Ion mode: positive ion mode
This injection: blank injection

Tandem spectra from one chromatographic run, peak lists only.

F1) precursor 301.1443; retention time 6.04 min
123.0404	9%
212.9087	5%
234.9686	7%
243.0050	10%
243.1396	7%
248.9371	8%
270.9788	8%
278.0185	8%
278.8953	6%
279.9171	6%
282.2796	7%
299.1758	9%
301.1427	100%

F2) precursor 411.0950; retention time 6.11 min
130.9926	7%
155.0584	8%
202.1023	11%
221.0420	12%
231.0149	7%
237.0317	7%
269.1075	6%
278.7604	6%
311.9474	7%
318.9828	9%
325.0459	7%
346.0432	12%
385.0811	7%
411.0959	100%

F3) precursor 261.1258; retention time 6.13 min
142.9570	100%
161.0818	59%
213.9739	59%

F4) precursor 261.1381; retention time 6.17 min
132.1118	100%
170.9837	66%
178.0997	44%
191.0071	51%
194.9070	73%
234.9302	73%

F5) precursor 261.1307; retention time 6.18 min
99.0797	8%
130.8773	5%
175.0157	7%
178.9696	9%
180.0424	5%
216.9570	6%
218.8209	8%
219.9384	7%
220.0352	9%
261.1309	100%

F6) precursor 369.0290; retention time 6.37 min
178.0118	33%
180.0797	43%
185.0714	49%
212.9122	78%
267.9393	32%
288.9221	32%
308.0033	49%
309.9498	30%
314.1363	33%
329.9677	32%
338.0090	33%
348.6876	46%
353.4100	32%
367.2762	100%

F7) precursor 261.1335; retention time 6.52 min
135.0065	8%
216.1289	5%
237.9607	13%
261.1306	100%

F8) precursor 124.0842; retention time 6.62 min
83.0607	7%
90.9513	10%
107.0606	7%
113.9637	5%
124.0869	100%

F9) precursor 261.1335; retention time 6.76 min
177.0041	11%
234.9637	5%
237.0977	8%
261.1331	100%

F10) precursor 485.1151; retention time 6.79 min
142.9373	4%
152.9813	4%
156.9500	4%
211.0388	4%
213.7893	3%
265.1087	3%
287.0026	3%
297.0488	3%
318.9645	4%
356.9108	4%
368.1028	5%
400.4593	4%
401.1882	3%
485.1137	100%

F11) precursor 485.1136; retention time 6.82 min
124.0840	5%
137.1336	4%
218.1207	5%
224.0637	7%
227.1800	6%
287.1078	5%
288.9273	7%
378.9649	5%
431.1693	5%
445.1826	5%
455.2695	5%
478.2393	5%
482.9911	5%
485.1120	100%

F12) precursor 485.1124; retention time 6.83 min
171.0429	9%
224.0470	8%
245.0675	7%
267.1368	6%
281.9366	6%
282.0606	7%
342.9459	6%
394.9975	7%
397.9146	6%
404.4895	9%
430.9996	6%
441.0642	11%
458.9998	7%
485.1144	100%

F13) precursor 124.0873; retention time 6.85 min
83.0576	4%
124.0880	100%

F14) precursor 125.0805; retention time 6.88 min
84.9600	100%
102.9717	37%

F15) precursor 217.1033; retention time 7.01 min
151.9388	4%
166.0751	5%
169.9439	3%
173.1083	5%
181.0867	5%
215.0786	6%
217.1060	100%

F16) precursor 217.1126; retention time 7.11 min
161.0178	88%
173.0715	100%

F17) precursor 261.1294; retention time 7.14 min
220.8139	6%
224.9718	5%
259.1611	5%
261.1310	100%

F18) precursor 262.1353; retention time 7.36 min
80.9486	34%
169.0555	61%
180.1132	37%
203.0800	33%
205.1018	31%
262.1321	100%

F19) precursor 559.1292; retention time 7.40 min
212.0146	4%
240.0890	4%
287.0062	5%
299.0782	5%
370.1669	7%
421.2388	5%
439.8766	4%
453.4931	5%
514.7958	4%
539.1194	7%
550.3172	7%
556.3240	5%
556.3627	4%
559.1272	100%

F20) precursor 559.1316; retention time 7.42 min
107.0719	2%
177.9967	3%
216.9830	2%
226.0429	3%
243.0304	2%
288.0175	3%
311.2737	4%
356.0779	2%
373.1061	3%
402.9587	3%
445.9862	2%
542.9661	2%
544.4410	2%
559.1312	100%

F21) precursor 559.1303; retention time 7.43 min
207.1378	2%
209.0295	3%
217.1210	2%
243.0269	2%
286.0309	2%
293.2059	2%
315.0205	2%
357.0416	2%
497.1547	2%
497.2123	2%
506.0347	2%
514.4146	2%
521.1415	2%
559.1339	100%

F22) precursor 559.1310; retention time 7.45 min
80.9394	3%
165.0761	3%
223.0673	3%
225.0467	3%
253.2983	4%
276.1639	3%
299.0813	3%
301.0637	6%
343.0170	4%
409.9851	3%
485.2821	3%
503.0829	4%
512.3170	3%
559.1334	100%

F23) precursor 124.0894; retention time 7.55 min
123.0843	11%
124.0639	5%
124.0866	100%

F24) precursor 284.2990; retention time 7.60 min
77.0203	8%
97.1031	10%
223.0298	11%
243.1414	9%
284.2957	100%

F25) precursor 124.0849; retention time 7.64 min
107.0587	8%
124.0868	100%

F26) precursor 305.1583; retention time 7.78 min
217.1960	9%
218.9880	7%
264.1183	9%
303.1545	11%
303.1953	7%
305.1580	100%

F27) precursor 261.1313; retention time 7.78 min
203.1607	5%
261.1326	100%

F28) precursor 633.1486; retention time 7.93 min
123.0510	4%
162.9183	5%
233.0810	4%
349.0090	4%
351.0083	4%
361.0349	4%
373.1025	4%
374.1097	6%
382.8747	5%
448.1293	6%
457.0239	9%
519.0417	4%
631.1996	4%
633.1499	100%

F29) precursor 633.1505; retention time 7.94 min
155.0874	2%
190.9034	2%
225.0598	3%
243.9723	3%
299.0566	2%
354.9358	2%
355.0844	2%
371.0978	2%
373.0990	6%
374.1013	2%
447.1300	4%
448.0816	2%
597.1350	2%
633.1508	100%

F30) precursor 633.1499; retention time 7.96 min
125.0739	2%
183.0927	2%
203.0192	2%
285.8492	2%
356.0575	2%
357.0691	2%
365.1632	3%
372.0977	3%
373.1033	2%
432.0735	2%
447.1122	2%
619.4059	2%
631.4299	2%
633.1505	100%

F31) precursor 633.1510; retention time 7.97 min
225.0401	4%
227.0395	7%
268.0124	3%
285.0215	3%
287.0060	4%
299.0867	3%
301.0585	4%
356.0692	3%
371.0930	3%
373.1030	7%
374.0817	4%
374.1309	3%
431.0902	3%
633.1502	100%

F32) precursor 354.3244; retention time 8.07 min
93.0414	5%
95.0113	6%
99.1233	5%
125.1332	5%
131.0902	4%
147.0886	5%
213.0918	5%
251.2714	5%
313.2932	12%
314.2943	11%
331.3021	100%
331.3423	5%
332.3048	16%
349.3073	7%

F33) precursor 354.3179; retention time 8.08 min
89.0399	7%
115.0570	9%
123.0828	8%
129.0740	8%
147.0792	8%
150.0812	7%
150.9733	7%
311.1588	7%
331.3029	100%
332.3119	11%
333.3089	11%
349.3167	21%
350.3133	15%
354.3155	46%

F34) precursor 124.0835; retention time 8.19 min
83.0566	2%
84.0561	2%
116.9740	2%
124.0869	100%

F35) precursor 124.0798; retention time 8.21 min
116.9745	100%

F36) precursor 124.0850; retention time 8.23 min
83.0604	3%
107.0489	2%
124.0871	100%

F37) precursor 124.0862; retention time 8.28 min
115.9641	3%
124.0866	100%

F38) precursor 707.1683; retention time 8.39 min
149.0388	4%
171.0652	4%
217.1034	6%
225.0398	9%
245.1249	5%
252.8470	4%
286.9958	4%
299.0660	6%
301.0638	11%
371.1207	5%
544.1625	5%
597.3829	6%
655.5427	5%
707.1661	100%

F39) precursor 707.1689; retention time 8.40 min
297.0862	3%
342.7614	3%
355.0679	5%
356.0750	5%
357.0636	3%
371.1001	4%
373.0970	9%
374.0889	3%
431.0911	5%
542.9127	6%
546.6379	3%
643.5941	3%
645.0121	3%
707.1709	100%

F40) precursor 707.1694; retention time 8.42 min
142.9489	2%
287.0196	3%
369.7956	2%
371.1012	3%
372.1031	3%
373.1019	5%
399.2648	2%
405.2221	2%
445.1263	2%
493.0280	2%
613.6911	2%
653.1826	2%
685.3071	2%
707.1671	100%

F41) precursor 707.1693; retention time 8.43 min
133.9751	3%
159.0722	4%
191.1180	4%
223.0603	3%
225.0458	4%
225.0670	7%
356.0715	4%
371.1007	5%
375.2404	5%
431.0931	3%
445.1070	4%
564.8940	4%
587.6358	4%
707.1729	100%

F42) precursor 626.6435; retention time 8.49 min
204.9755	4%
243.9470	4%
331.9521	5%
352.9535	4%
393.9591	4%
456.9922	5%
475.9942	5%
476.9952	3%
541.0027	17%
623.0320	100%
623.9743	5%
624.0328	40%
625.0403	7%

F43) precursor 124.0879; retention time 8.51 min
81.0331	3%
83.0605	2%
84.0633	2%
96.0857	3%
124.0869	100%

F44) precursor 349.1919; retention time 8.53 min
97.1029	100%
117.9602	57%
233.0753	73%
258.8607	57%
347.1746	80%
347.2119	48%

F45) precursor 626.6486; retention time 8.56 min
190.9057	7%
245.9362	7%
246.9277	4%
247.9306	5%
267.9405	6%
274.9337	8%
331.9562	6%
394.9731	5%
413.9723	5%
476.9954	5%
541.0080	15%
623.0312	100%
624.0338	44%
625.0428	5%

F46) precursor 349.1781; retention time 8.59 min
107.9678	7%
131.0854	4%
262.0859	4%
333.2010	5%
347.1790	4%
349.1823	100%

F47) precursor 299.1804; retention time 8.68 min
87.0461	5%
133.0990	5%
169.9851	10%
185.8916	10%
200.1110	5%
201.0545	7%
257.9311	5%
280.1284	6%
299.1828	100%

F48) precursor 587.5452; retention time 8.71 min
120.9639	7%
190.8983	7%
191.9115	8%
243.9524	6%
248.8580	6%
393.9669	6%
398.1856	5%
398.9727	6%
506.6642	5%
507.3622	6%
558.0189	17%
558.1071	7%
584.5642	6%
587.5519	100%

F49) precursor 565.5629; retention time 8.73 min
281.2964	14%
281.9599	3%
282.2807	39%
283.2844	9%
299.3058	10%
300.3178	5%
300.8207	3%
309.3255	6%
310.3105	54%
311.3193	10%
327.3340	8%
397.1062	2%
563.3797	3%
565.5679	100%

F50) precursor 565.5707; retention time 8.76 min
81.0699	3%
281.2974	16%
282.2790	55%
283.2775	10%
283.3123	4%
299.3274	4%
300.3055	3%
309.3222	8%
310.3120	47%
311.3144	12%
312.3143	6%
327.3373	13%
328.3474	5%
565.5670	100%

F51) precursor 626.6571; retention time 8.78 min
190.9001	7%
248.9253	5%
289.9422	6%
351.9598	6%
394.9783	6%
413.9885	5%
416.9780	5%
477.9968	4%
540.0094	4%
541.0090	12%
622.0239	11%
623.0319	100%
624.0331	38%
625.0281	7%

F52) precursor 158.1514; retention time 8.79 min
90.9764	14%
111.1022	9%
117.9580	6%
133.9762	6%
135.9686	18%
158.1552	100%

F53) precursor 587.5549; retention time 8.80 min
98.9833	4%
191.9061	3%
275.8629	4%
277.0043	3%
279.1249	2%
284.7963	4%
290.9405	5%
309.1011	2%
370.8668	2%
504.6619	2%
533.2750	3%
558.0080	5%
586.0482	7%
587.5476	100%

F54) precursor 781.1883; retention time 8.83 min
227.0663	6%
255.0944	5%
284.8232	5%
286.0207	5%
356.0748	10%
357.0728	7%
358.0697	5%
359.0261	10%
373.0983	6%
447.3024	7%
471.0814	5%
578.6599	5%
766.5746	6%
781.1904	100%

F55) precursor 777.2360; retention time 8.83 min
221.0961	35%
223.0686	62%
284.8151	46%
285.0103	100%
299.0585	79%
355.0676	38%
356.0819	57%
359.0341	45%
362.0276	34%
371.0924	68%
372.1049	89%
445.1238	52%
446.1244	39%
462.7212	33%

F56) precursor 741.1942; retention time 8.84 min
149.0427	16%
207.0312	16%
225.0446	16%
281.0509	20%
299.0614	100%
300.0614	33%
301.0587	18%
355.0680	33%
359.0259	36%
402.9941	17%
429.0899	44%
503.1063	43%
504.1077	44%
505.1033	37%

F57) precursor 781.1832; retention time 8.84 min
208.9138	5%
278.2479	7%
284.8113	5%
287.0143	5%
299.0624	7%
301.0549	5%
302.8256	5%
313.1149	5%
360.0278	5%
373.0988	15%
375.0941	5%
610.3013	5%
611.2061	5%
781.1880	100%

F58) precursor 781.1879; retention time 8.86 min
132.9865	7%
184.8879	8%
223.0609	10%
224.0518	7%
286.0523	6%
299.0716	9%
334.9841	6%
355.0758	9%
356.0631	7%
357.0683	8%
371.0945	12%
766.5869	6%
778.4041	7%
781.1835	100%

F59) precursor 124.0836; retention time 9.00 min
107.0598	1%
124.0872	100%

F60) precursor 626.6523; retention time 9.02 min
190.8979	15%
208.9128	7%
212.9144	5%
245.9399	8%
269.9378	5%
329.9611	6%
333.9600	6%
393.9715	9%
476.9890	5%
541.0082	7%
542.0060	5%
560.0248	5%
623.0344	100%
624.0373	43%
